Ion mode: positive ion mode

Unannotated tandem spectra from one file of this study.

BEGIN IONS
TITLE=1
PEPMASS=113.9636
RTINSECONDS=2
113.964 100
111.968 6
END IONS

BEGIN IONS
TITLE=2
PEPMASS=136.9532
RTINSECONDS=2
90.948 100
136.953 82
END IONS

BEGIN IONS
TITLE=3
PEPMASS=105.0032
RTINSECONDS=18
105.003 100
86.993 50
88.990 7
87.993 7
END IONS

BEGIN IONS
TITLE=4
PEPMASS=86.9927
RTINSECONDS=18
86.993 100
68.982 37
END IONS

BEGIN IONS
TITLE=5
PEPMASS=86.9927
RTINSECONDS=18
86.993 100
68.982 37
END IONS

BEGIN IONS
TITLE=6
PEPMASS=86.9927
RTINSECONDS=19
86.993 100
END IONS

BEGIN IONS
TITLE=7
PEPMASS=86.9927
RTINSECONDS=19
86.993 100
68.982 40
END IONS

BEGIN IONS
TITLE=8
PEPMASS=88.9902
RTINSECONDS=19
88.990 100
70.980 65
72.081 11
END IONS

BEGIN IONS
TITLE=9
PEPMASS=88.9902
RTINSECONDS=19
88.990 100
70.980 39
72.081 16
END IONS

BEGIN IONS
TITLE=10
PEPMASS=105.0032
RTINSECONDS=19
105.003 100
86.993 70
68.982 16
END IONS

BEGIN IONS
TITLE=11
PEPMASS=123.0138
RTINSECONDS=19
105.003 100
79.054 48
86.993 47
100.025 21
END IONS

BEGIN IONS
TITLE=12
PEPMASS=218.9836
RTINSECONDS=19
218.984 100
200.973 19
190.989 7
END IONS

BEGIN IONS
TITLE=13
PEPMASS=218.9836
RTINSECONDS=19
105.003 100
128.019 70
86.993 50
218.984 38
132.998 31
151.009 21
107.001 16
123.014 14
106.004 13
130.017 10
END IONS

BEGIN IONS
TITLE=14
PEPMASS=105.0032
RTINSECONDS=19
105.003 100
86.993 73
68.982 17
END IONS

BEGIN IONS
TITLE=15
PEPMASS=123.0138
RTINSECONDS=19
105.003 100
86.993 59
79.054 41
END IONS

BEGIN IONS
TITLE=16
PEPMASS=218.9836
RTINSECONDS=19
218.984 100
200.973 18
190.989 8
END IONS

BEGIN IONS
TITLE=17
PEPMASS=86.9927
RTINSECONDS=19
86.993 100
68.982 43
END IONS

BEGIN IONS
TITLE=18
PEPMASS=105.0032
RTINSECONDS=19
105.003 100
86.993 92
68.982 33
END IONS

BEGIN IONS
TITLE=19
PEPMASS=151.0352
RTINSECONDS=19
105.003 100
128.019 75
86.993 50
132.998 29
110.009 17
107.001 15
123.014 14
106.004 13
130.017 10
129.020 9
END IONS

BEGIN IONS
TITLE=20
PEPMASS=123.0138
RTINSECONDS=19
105.003 100
79.054 94
86.993 71
END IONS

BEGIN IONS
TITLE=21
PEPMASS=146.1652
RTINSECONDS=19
146.165 100
END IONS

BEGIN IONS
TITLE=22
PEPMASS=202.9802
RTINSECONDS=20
129.139 100
112.112 67
END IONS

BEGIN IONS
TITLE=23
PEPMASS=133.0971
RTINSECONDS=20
133.097 100
129.102 6
END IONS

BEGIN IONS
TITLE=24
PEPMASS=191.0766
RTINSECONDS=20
191.077 100
191.043 16
END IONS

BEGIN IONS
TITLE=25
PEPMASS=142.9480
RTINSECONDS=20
142.948 100
124.938 25
END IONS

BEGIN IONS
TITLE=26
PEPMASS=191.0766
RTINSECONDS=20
191.077 100
191.043 20
END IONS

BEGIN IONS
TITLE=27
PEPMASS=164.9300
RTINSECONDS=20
164.931 100
62.982 7
118.079 2
END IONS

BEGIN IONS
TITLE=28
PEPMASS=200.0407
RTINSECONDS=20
200.041 100
62.982 8
END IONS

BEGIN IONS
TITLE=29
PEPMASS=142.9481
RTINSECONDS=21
142.948 100
124.938 52
END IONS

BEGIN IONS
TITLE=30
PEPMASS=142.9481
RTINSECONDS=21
142.948 100
124.937 24
END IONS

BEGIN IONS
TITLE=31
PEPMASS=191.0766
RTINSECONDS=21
191.077 100
191.041 5
END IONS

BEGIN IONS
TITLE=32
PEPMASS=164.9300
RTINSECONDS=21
164.931 100
62.982 8
118.079 2
END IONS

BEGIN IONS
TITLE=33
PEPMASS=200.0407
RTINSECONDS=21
200.041 100
62.982 7
END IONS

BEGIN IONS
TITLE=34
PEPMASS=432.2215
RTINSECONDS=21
258.110 100
104.107 41
432.221 11
333.965 5
END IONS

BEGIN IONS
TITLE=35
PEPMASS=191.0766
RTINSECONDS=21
191.077 100
191.040 8
END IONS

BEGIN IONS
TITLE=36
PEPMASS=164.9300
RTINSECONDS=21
164.931 100
62.982 51
118.079 4
END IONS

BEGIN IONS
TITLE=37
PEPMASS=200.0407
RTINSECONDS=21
200.041 100
62.982 24
117.987 4
END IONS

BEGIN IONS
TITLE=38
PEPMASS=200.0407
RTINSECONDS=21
200.041 100
62.982 22
117.988 4
END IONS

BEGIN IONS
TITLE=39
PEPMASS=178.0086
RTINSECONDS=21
178.059 100
178.009 66
END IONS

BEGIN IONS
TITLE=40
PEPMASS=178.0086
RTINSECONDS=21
178.009 100
62.982 29
160.982 15
133.037 9
END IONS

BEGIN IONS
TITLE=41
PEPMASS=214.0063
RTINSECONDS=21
214.006 100
158.027 1
END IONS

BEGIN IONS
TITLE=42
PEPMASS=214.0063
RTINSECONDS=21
214.006 100
158.027 1
END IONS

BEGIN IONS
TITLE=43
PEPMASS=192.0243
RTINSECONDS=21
192.024 100
END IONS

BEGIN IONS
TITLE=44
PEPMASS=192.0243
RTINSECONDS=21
192.024 100
174.014 16
62.982 13
174.998 10
147.003 2
END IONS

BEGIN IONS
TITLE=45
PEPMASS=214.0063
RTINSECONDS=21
192.024 100
214.006 68
193.028 5
END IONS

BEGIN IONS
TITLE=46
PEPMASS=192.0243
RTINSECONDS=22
192.024 100
174.014 18
62.982 13
174.998 12
END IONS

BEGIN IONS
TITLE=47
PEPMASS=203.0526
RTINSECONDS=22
203.053 100
129.139 6
112.112 2
END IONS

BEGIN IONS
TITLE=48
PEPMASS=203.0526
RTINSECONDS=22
203.053 100
197.072 18
END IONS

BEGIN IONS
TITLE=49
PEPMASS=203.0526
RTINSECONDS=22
203.054 100
116.071 19
69.051 18
82.028 17
140.139 16
END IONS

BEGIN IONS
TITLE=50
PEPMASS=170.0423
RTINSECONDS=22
170.043 100
152.032 83
END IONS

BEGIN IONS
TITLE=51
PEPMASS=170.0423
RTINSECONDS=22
170.043 100
152.032 72
END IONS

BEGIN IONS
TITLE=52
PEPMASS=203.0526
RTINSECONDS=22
203.053 100
129.139 21
112.112 13
END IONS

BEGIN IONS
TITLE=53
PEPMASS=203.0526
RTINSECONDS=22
203.053 100
203.082 58
203.183 20
203.104 13
202.179 13
203.149 12
END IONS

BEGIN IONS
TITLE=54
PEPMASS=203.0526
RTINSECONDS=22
203.054 100
52.991 47
171.061 33
52.053 32
96.075 29
END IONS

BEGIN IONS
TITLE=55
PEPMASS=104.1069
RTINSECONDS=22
104.107 100
END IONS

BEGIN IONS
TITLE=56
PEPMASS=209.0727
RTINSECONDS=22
209.073 100
209.114 3
END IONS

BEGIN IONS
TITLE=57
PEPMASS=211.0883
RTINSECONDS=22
211.088 100
END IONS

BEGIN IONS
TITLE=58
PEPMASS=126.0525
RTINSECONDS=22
126.053 100
109.026 24
END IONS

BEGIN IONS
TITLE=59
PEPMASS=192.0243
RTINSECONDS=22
192.024 100
62.982 37
174.014 30
174.998 21
END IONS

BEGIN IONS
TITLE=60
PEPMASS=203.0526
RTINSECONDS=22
203.053 100
70.065 62
177.874 49
100.016 48
END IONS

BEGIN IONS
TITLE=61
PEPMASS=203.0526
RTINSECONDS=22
203.053 100
112.112 24
129.139 16
84.081 8
END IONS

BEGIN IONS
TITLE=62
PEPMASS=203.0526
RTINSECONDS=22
100.869 100
203.056 98
145.151 73
END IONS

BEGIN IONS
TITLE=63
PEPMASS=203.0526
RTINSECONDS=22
203.053 100
112.112 9
129.139 7
END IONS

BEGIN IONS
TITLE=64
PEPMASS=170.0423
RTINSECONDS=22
170.043 100
152.032 83
END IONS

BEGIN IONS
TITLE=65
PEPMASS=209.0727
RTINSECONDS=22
209.073 100
209.114 2
END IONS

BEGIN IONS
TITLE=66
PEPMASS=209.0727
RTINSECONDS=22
209.073 100
175.024 6
END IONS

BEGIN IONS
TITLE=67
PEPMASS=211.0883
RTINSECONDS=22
211.089 100
END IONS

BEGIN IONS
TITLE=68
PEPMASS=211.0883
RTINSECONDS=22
211.088 100
166.084 6
END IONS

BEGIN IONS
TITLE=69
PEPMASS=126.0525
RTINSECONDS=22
126.053 100
109.026 22
END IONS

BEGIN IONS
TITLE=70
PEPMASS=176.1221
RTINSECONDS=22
126.053 100
176.122 58
END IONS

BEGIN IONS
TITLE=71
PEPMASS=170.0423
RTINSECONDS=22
152.032 100
170.042 80
END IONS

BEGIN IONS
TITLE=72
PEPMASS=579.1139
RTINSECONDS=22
236.998 100
579.114 20
132.987 20
END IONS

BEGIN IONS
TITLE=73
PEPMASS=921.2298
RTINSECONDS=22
236.998 100
579.114 85
132.987 22
365.106 11
END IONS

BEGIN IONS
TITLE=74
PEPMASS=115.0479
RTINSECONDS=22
115.048 100
70.065 40
END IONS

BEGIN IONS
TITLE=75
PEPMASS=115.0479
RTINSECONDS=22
115.048 100
70.065 83
END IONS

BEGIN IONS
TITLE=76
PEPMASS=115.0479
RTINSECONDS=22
70.065 100
115.048 84
END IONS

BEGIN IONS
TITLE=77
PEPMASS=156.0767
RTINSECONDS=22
110.071 100
156.077 28
END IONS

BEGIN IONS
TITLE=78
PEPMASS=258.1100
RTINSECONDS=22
104.107 100
125.000 34
258.110 27
86.096 26
END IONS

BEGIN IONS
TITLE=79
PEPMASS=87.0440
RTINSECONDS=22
87.044 100
86.060 49
END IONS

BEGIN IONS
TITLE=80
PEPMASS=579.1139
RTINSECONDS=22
236.998 100
579.114 21
132.987 20
END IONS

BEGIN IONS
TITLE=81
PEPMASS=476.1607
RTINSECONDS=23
134.045 100
88.039 15
116.034 10
74.024 8
END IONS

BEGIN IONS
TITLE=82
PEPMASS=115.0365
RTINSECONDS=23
70.065 100
END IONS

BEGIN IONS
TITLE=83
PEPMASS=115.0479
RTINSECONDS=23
115.048 100
70.065 52
END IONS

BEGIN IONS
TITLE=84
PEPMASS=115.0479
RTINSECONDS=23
70.065 100
115.048 100
END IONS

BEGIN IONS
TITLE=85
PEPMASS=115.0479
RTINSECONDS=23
70.065 100
115.048 72
END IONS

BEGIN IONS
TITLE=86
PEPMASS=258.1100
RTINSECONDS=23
104.107 100
258.110 81
125.000 10
184.073 9
86.096 7
END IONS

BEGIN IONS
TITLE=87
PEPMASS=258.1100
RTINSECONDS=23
104.107 100
258.110 82
125.000 10
184.073 8
86.096 6
END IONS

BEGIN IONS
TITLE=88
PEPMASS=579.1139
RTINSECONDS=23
236.998 100
579.114 22
132.987 21
END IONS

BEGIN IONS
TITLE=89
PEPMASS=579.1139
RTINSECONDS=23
236.998 100
579.114 21
132.987 20
END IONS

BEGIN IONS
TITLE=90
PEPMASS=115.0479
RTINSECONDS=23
115.048 100
70.065 99
END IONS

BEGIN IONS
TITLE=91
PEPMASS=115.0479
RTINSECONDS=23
70.065 100
115.048 61
END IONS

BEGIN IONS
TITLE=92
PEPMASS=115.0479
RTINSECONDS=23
70.065 100
115.048 41
END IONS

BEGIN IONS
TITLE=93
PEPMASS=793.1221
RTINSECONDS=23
154.969 100
258.980 39
451.002 26
601.096 9
END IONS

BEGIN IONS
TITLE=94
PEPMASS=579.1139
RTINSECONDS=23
236.998 100
132.987 38
103.013 11
62.982 6
END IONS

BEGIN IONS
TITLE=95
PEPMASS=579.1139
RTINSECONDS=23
236.998 100
132.987 39
103.013 12
62.982 7
END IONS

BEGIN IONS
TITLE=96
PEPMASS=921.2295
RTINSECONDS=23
236.998 100
579.114 87
132.987 22
365.105 10
END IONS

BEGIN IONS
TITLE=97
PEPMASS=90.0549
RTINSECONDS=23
44.049 100
90.055 61
END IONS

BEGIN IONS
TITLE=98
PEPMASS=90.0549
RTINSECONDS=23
44.050 100
90.055 61
END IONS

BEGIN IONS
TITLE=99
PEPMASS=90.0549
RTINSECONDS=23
44.050 100
90.055 63
END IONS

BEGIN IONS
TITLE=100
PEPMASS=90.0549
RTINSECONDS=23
44.049 100
90.055 60
END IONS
